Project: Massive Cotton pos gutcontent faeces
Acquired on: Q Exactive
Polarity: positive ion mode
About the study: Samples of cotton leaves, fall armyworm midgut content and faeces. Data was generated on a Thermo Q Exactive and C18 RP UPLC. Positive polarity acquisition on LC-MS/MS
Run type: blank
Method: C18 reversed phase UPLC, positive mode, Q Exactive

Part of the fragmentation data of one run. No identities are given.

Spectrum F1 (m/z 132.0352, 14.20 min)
m/z, abundance
88.005, 1000
89.003, 721
79.000, 188
97.010, 136
115.964, 131
117.960, 122
79.997, 102
111.021, 93
98.008, 79
112.018, 53
100.015, 47
116.972, 46
91.009, 36
79.018, 30

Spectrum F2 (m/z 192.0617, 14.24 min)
m/z, abundance
128.020, 1000
110.009, 300
151.035, 208
96.996, 111
146.030, 105
82.014, 94
100.025, 70
123.965, 64
150.022, 59
72.045, 53
86.993, 40
68.983, 39
146.980, 39
169.035, 35

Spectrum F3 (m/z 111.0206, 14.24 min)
m/z, abundance
88.005, 1000
79.000, 347
97.010, 75
77.999, 44
87.005, 36

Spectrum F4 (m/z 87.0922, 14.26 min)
m/z, abundance
87.092, 1000
70.066, 489
58.822, 43
53.527, 38

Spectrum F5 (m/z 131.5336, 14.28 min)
m/z, abundance
88.005, 1000
79.000, 410
115.964, 158
111.021, 96
97.010, 48

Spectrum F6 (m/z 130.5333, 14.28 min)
m/z, abundance
85.007, 1000
126.972, 863
108.023, 764
87.005, 476
76.002, 383
77.999, 261
97.015, 140
118.991, 135

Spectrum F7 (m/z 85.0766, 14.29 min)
m/z, abundance
85.077, 1000
68.050, 141
58.066, 70
63.090, 46

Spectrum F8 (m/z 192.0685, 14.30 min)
m/z, abundance
128.020, 1000
192.069, 413
110.009, 308
151.035, 188
146.030, 120
96.996, 105
123.965, 78
100.025, 77
82.014, 69
72.045, 59
118.984, 45
86.993, 42
150.022, 36
169.035, 30

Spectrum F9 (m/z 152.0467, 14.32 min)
m/z, abundance
88.005, 1000
111.021, 651
79.000, 237
115.964, 125
97.010, 122
138.980, 88
133.975, 86
100.014, 71
69.994, 44
79.018, 40
91.009, 35

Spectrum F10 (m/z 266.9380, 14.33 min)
m/z, abundance
194.134, 1000
203.139, 797
185.128, 219
220.906, 124
212.144, 92
226.155, 86
202.895, 75

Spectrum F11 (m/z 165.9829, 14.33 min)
m/z, abundance
142.967, 1000
102.022, 313
165.983, 181
84.012, 141
115.964, 89
125.038, 83
120.033, 68
124.956, 57
121.987, 52
83.930, 51
116.972, 46
137.014, 38
115.064, 30

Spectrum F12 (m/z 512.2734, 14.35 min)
m/z, abundance
217.957, 1000
194.941, 911
212.951, 268
258.983, 158
235.967, 103
166.946, 98
318.170, 55
194.772, 51
219.984, 50
201.838, 50
72.020, 48
178.086, 47
223.188, 47
415.733, 46
81.963, 42
85.080, 40

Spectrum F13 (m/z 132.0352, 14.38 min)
m/z, abundance
88.005, 1000
89.003, 681
79.000, 197
115.964, 176
79.997, 174
97.010, 139
117.960, 110
98.008, 104
111.021, 77
112.018, 70
100.015, 38
116.968, 33

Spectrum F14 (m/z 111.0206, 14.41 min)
m/z, abundance
88.005, 1000
79.000, 308
97.010, 80
87.005, 47
69.994, 43

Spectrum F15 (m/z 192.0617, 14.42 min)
m/z, abundance
128.019, 1000
110.009, 273
151.035, 204
146.030, 103
96.996, 98
82.015, 80
72.045, 64
150.022, 60
100.025, 53
123.965, 49
118.984, 38
169.035, 38
78.985, 34
68.983, 31

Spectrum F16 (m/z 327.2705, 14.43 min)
m/z, abundance
95.016, 1000
327.271, 871
77.006, 586
118.032, 142
309.260, 89
295.091, 85
97.102, 67
286.087, 54
256.214, 45
286.068, 43
285.912, 42
83.086, 39
230.868, 39
281.743, 36
56.984, 36
57.014, 35
56.949, 31

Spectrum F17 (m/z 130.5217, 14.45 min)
m/z, abundance
108.023, 1000
126.972, 970
85.007, 855
87.004, 476
76.002, 444
77.999, 297
110.021, 169
97.015, 141

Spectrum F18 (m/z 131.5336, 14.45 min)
m/z, abundance
88.005, 1000
79.000, 341
115.964, 181
97.010, 100
100.014, 40
55.902, 36

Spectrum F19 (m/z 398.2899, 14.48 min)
m/z, abundance
317.179, 1000
86.097, 273
318.182, 257
398.290, 155
335.189, 132
163.015, 122
217.059, 87
275.165, 86
358.205, 80
311.184, 71
125.000, 63
307.895, 51
95.863, 46
313.205, 44
124.069, 42
312.742, 41
88.958, 40

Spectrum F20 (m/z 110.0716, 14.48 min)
m/z, abundance
77.999, 1000
87.005, 864
110.072, 40

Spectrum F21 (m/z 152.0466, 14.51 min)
m/z, abundance
88.005, 1000
111.021, 641
79.000, 236
97.010, 129
115.964, 121
138.980, 89
133.975, 81
100.014, 79
79.018, 44
91.009, 38
69.994, 32

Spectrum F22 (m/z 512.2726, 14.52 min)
m/z, abundance
217.957, 1000
194.941, 859
212.952, 230
235.967, 170
258.983, 135
216.087, 93
166.945, 90
176.930, 77
205.969, 63
216.075, 62
433.204, 60
419.105, 60
58.908, 52
396.992, 48
349.086, 44
120.144, 43
50.036, 42

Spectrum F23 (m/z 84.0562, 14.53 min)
m/z, abundance
56.050, 1000
84.056, 833
57.054, 177
65.928, 75

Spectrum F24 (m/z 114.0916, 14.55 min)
m/z, abundance
71.030, 1000
114.092, 746
62.024, 440
81.996, 409
91.001, 408
72.938, 190
91.058, 155
73.047, 97
94.046, 89
100.006, 75
79.055, 50
81.106, 43
101.907, 35
57.949, 35

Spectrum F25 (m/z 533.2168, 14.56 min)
m/z, abundance
515.207, 1000
497.196, 132
215.950, 108
215.963, 106
515.167, 83
500.178, 60
438.956, 51
64.948, 50
104.961, 50
82.921, 49
267.741, 49
472.251, 47
65.932, 46
96.934, 43

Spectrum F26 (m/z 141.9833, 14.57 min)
m/z, abundance
118.968, 1000
141.983, 138
59.931, 124
100.957, 108

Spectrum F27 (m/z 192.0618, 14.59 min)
m/z, abundance
128.020, 1000
110.009, 311
151.035, 213
96.996, 117
146.030, 111
72.045, 97
100.025, 90
82.014, 75
123.965, 67
150.022, 64
68.983, 46
169.035, 45
78.985, 44
146.980, 41
168.999, 32

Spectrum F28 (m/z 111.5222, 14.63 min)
m/z, abundance
88.005, 1000
89.003, 681
79.000, 192
79.997, 132
97.010, 105
98.008, 52
70.066, 37
100.015, 37

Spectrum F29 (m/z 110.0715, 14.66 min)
m/z, abundance
77.999, 1000
87.005, 917
110.072, 48

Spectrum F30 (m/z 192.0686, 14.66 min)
m/z, abundance
128.019, 1000
192.069, 613
110.009, 291
151.035, 176
96.996, 144
146.030, 100
72.045, 89
150.022, 78
82.014, 78
118.984, 69
100.025, 66
123.964, 62
169.034, 49
78.985, 38
168.999, 32

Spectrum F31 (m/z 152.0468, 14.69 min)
m/z, abundance
88.005, 1000
111.021, 652
79.000, 221
97.010, 129
115.964, 117
138.980, 87
133.975, 86
100.014, 78
69.994, 38
79.018, 33

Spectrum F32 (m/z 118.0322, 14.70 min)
m/z, abundance
95.017, 1000
59.074, 606
77.006, 422
58.066, 422
118.032, 361
112.967, 309
111.969, 208
60.020, 167
64.991, 140

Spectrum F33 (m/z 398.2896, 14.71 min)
m/z, abundance
317.179, 1000
237.112, 349
318.183, 287
86.097, 239
293.174, 162
353.232, 147
219.172, 117
209.117, 100
163.016, 82
255.122, 66
383.438, 66
125.000, 63
277.220, 59
313.205, 58
64.049, 55
178.916, 54

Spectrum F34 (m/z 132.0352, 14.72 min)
m/z, abundance
88.005, 1000
89.003, 727
79.000, 201
97.010, 134
115.964, 127
79.997, 100
98.008, 94
117.960, 74
111.021, 71
112.018, 64
116.972, 49
100.014, 44
91.009, 36

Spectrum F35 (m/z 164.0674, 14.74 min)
m/z, abundance
100.025, 1000
82.014, 406
118.035, 324
123.041, 247
146.063, 81
141.051, 74
113.964, 39

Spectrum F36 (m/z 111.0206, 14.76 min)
m/z, abundance
88.005, 1000
79.000, 309
97.010, 102
87.005, 82
77.999, 52

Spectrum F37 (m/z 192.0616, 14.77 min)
m/z, abundance
128.020, 1000
110.009, 285
151.035, 235
96.996, 142
146.030, 92
72.045, 88
123.965, 74
82.014, 72
100.025, 68
150.022, 63
169.035, 53
78.985, 45
118.984, 43

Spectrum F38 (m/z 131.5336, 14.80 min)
m/z, abundance
88.005, 1000
79.000, 319
115.964, 135
97.010, 106
111.021, 96
100.015, 56

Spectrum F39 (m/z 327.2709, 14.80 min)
m/z, abundance
95.016, 1000
327.271, 885
77.006, 630
118.032, 106
295.090, 73
218.008, 65
83.086, 60
262.895, 49
81.070, 48
309.260, 48
286.775, 41
121.974, 40
207.146, 37
278.124, 37
92.022, 36
128.989, 35
95.086, 33
55.999, 33
71.052, 33

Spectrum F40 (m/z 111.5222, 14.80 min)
m/z, abundance
88.005, 1000
89.003, 584
79.000, 206
79.997, 110
97.010, 88
98.008, 72
70.066, 41
100.011, 30

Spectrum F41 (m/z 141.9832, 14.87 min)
m/z, abundance
118.968, 1000
141.983, 203
100.957, 143
59.931, 90
69.074, 40
64.038, 38
57.913, 36
75.979, 34
51.031, 33

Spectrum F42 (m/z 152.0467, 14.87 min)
m/z, abundance
88.005, 1000
111.021, 663
79.000, 213
115.964, 141
97.010, 128
133.975, 99
138.980, 91
100.014, 77
69.994, 36

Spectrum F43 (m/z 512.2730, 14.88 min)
m/z, abundance
217.957, 1000
194.941, 859
212.951, 246
166.946, 205
216.081, 168
258.984, 118
235.967, 106
319.278, 69
481.687, 64
348.676, 64
196.042, 63
155.908, 59
100.100, 58
348.963, 57
78.968, 52
155.053, 51

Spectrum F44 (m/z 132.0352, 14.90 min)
m/z, abundance
88.005, 1000
89.003, 676
79.000, 193
115.964, 179
97.010, 164
98.008, 115
117.960, 110
111.021, 92
79.997, 88
100.014, 82
112.018, 75
118.967, 39

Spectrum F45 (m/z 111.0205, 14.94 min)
m/z, abundance
88.005, 1000
79.000, 222
97.010, 98

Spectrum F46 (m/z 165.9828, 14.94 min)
m/z, abundance
142.967, 1000
102.022, 278
165.983, 265
84.012, 144
115.965, 117
124.957, 72
120.033, 69
125.038, 61
83.930, 53
122.023, 46
138.957, 40
121.987, 39
113.018, 38
85.946, 37
116.972, 34
156.998, 32
101.941, 31
81.100, 30

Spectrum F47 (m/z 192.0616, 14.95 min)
m/z, abundance
128.020, 1000
110.009, 324
151.035, 237
96.996, 225
146.030, 122
72.045, 101
123.965, 84
118.984, 71
150.022, 65
168.998, 62
82.014, 61
100.025, 58
141.959, 45
78.985, 41
169.035, 39
146.980, 34
86.993, 33

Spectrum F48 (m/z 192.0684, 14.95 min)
m/z, abundance
128.019, 1000
192.069, 699
110.009, 308
151.036, 216
96.996, 184
146.030, 167
123.964, 111
72.045, 102
150.022, 89
82.014, 86
100.025, 80
78.985, 60
86.993, 54
169.034, 52
168.998, 46
68.983, 40
118.984, 33

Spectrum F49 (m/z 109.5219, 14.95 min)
m/z, abundance
77.999, 1000
87.005, 776
86.007, 35
72.938, 31

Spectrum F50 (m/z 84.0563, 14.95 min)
m/z, abundance
56.050, 1000
84.056, 926
57.053, 362
51.903, 58

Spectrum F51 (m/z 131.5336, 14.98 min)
m/z, abundance
88.005, 1000
79.000, 304
115.964, 156
97.010, 81
111.020, 79
116.972, 37

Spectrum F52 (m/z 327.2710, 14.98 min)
m/z, abundance
327.271, 1000
95.016, 926
77.006, 697
118.032, 183
295.092, 80
309.261, 78
262.894, 42
109.102, 40
187.909, 38
80.011, 38
105.070, 38
97.016, 37
282.175, 37
250.886, 36
81.070, 36
245.773, 36
52.960, 35
97.066, 32
137.133, 32

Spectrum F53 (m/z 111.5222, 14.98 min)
m/z, abundance
88.005, 1000
89.003, 644
79.000, 236
79.997, 139
97.010, 107
98.008, 64
70.066, 52

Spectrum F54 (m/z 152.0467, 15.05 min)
m/z, abundance
88.005, 1000
111.021, 706
79.000, 171
97.010, 125
115.964, 112
138.980, 86
100.014, 80
133.975, 79
69.994, 36
91.009, 35

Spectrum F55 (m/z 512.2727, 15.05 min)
m/z, abundance
217.957, 1000
194.941, 914
212.951, 273
258.983, 188
166.946, 121
377.682, 81
496.113, 79
86.031, 75
206.881, 74
197.096, 73
62.919, 72
236.863, 71
56.905, 68
54.957, 66
104.958, 66
79.974, 65
445.661, 62

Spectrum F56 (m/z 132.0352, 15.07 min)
m/z, abundance
88.005, 1000
89.003, 640
79.000, 214
79.997, 141
115.965, 135
97.010, 116
117.960, 98
98.008, 89
100.014, 68
111.021, 48
112.019, 41
116.972, 38

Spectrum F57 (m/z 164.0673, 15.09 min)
m/z, abundance
100.025, 1000
82.014, 398
118.035, 254
123.041, 230
141.051, 115
146.063, 104
113.964, 68
140.972, 43

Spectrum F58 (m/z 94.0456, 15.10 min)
m/z, abundance
71.030, 1000
62.025, 590
82.014, 46

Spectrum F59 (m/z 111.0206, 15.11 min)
m/z, abundance
88.005, 1000
79.000, 311
97.010, 92
70.066, 43
86.897, 31

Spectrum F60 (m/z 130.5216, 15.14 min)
m/z, abundance
85.007, 1000
108.023, 973
126.972, 790
87.005, 533
76.002, 333
72.081, 249
128.951, 236
113.964, 233
78.000, 188
56.984, 129
52.981, 128

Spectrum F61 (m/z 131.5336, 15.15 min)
m/z, abundance
88.005, 1000
79.000, 335
115.965, 174
97.010, 115
111.021, 84
116.972, 44

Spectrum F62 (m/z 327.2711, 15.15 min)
m/z, abundance
327.271, 1000
95.016, 959
77.006, 529
118.032, 145
309.260, 80
295.090, 58
81.070, 58
286.085, 42
97.102, 41
131.053, 40
83.086, 36
95.086, 32
221.159, 30
147.084, 29

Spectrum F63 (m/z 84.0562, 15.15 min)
m/z, abundance
84.056, 1000
56.050, 911
57.054, 377
57.034, 82
54.011, 56
